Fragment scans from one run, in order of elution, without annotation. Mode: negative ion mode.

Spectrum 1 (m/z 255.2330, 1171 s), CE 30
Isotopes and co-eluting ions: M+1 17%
MZ: 173.0457 255.2329
I(rel): 67 10000

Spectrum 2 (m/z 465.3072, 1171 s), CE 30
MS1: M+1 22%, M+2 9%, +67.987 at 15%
MZ: 59.0138 61.9885 390.1394 405.2843 432.9478
I(rel): 10000 1823 720 3176 671

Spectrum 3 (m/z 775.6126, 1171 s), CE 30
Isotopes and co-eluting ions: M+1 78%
MZ: 443.2631 715.5922 716.5951
I(rel): 1180 10000 1411

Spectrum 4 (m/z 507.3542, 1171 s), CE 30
MZ: 59.0139 61.9885 269.7671
I(rel): 10000 4312 2866

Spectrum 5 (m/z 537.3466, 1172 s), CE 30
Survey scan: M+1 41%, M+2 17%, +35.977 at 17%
MZ: 59.0140 61.9883 92.3515 477.3223
I(rel): 10000 5562 3220 5552

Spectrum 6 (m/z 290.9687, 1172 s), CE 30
MZ: 54.0472 59.0140 61.9883 127.0012 199.0807
I(rel): 752 2559 10000 1410 675

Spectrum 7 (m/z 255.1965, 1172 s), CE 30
MZ: 173.0457 255.1984
I(rel): 1441 10000

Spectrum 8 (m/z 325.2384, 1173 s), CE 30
MZ: 59.0140 94.9901 101.0868 163.7967 180.7970 293.9846 325.2350
I(rel): 5992 4689 5621 5006 5691 5676 10000

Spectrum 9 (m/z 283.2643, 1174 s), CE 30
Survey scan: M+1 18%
MZ: 201.0257 283.2643
I(rel): 56 10000

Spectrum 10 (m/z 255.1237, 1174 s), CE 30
MZ: 255.1237 255.1991 255.2328 255.2590
I(rel): 67 529 10000 195

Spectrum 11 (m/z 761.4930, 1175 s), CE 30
MZ: 147.1691 152.9963 192.0372 277.2171 279.2330 281.2489 303.2328 305.2488 306.2525 439.2242 441.2402 724.6829
I(rel): 576 2329 541 940 3191 1973 4905 10000 1421 687 839 1068

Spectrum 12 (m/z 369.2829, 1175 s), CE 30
MZ: 59.0139 99.0090 307.8244 369.2856
I(rel): 4954 2773 1719 10000

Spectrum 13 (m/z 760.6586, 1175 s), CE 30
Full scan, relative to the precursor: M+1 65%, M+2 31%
MZ: 99.9471 100.9339 152.9967 279.2339 281.2489 303.2334 305.2487 479.1475 724.6854
I(rel): 1207 1299 2299 3433 1951 4729 10000 1416 3191

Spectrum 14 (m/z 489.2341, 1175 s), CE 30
MZ: 59.0139 77.9980 232.0315
I(rel): 10000 3418 3848

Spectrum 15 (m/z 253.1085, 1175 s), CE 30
MZ: 53.0677 119.6954 122.4494 155.4315 209.1544
I(rel): 2275 2050 2059 2205 10000

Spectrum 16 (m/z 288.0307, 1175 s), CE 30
MZ: 59.0139 203.9732 227.9733
I(rel): 10000 1527 1594

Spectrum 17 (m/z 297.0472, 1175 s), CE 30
MZ: 59.0137 100.0858 297.0497
I(rel): 7667 6046 10000

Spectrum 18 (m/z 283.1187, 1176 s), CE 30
MZ: 201.0262
I(rel): 10000

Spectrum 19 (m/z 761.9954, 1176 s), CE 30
MZ: 100.9343 152.9958 277.2184 279.2319 281.2494 303.2337 304.2374 305.2486 306.2540 436.8810 628.8575
I(rel): 544 3193 727 3557 1837 5479 1351 10000 1921 623 565

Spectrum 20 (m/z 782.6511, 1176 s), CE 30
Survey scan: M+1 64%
MZ: 112.0547 324.2554
I(rel): 1833 10000

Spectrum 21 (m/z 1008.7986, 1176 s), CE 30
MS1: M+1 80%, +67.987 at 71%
MZ: 267.2329 281.2498 282.2513 284.0656 387.7531 423.7789 1008.8066
I(rel): 9697 6685 5044 3594 3665 3750 10000

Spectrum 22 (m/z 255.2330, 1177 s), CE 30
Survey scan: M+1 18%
MZ: 173.0445 255.2328
I(rel): 62 10000

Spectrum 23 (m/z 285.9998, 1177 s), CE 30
MZ: 59.0138 183.9712 250.1858
I(rel): 10000 1420 1631

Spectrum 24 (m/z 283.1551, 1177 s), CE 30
MZ: 283.1973 283.2643
I(rel): 98 10000

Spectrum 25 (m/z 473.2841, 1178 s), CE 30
MZ: 59.0139 76.1077 113.0615 143.0719 473.2848
I(rel): 2998 708 787 884 10000

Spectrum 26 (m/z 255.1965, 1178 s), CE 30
MZ: 108.0935 255.1987
I(rel): 872 10000

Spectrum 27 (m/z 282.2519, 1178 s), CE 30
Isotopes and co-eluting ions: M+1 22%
MZ: 98.1712 115.6614 116.2186 124.2236 142.3137 201.0260 282.2519
I(rel): 587 594 631 656 595 818 10000

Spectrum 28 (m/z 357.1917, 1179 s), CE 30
MZ: 59.0138 79.8892 87.0092 108.9215 109.9818 129.0563 135.0980 143.0717 214.8414 357.1897
I(rel): 10000 3552 4951 3267 3376 3640 3240 4844 3945 5288

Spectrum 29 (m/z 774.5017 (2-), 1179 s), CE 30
MZ: 152.9961 303.2333 304.2375 305.2486 306.2515 441.2418 715.5918
I(rel): 1349 2983 555 10000 2056 1249 1818

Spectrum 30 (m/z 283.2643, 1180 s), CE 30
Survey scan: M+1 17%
MZ: 201.0257 283.2645
I(rel): 53 10000

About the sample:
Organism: Caenorhabditis elegans
Mass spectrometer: Thermo Orbitrap ID-X Tribrid
Medium: NGM plates with OP50, 51 mM NaCl
Time: day 1 adult
Genotype: osm-8(dr170) mutant
Method: negative mode lipidomics, C18
Material: whole worms (day 1 adults)
Run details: sample source: C.Elegans tissue
Title: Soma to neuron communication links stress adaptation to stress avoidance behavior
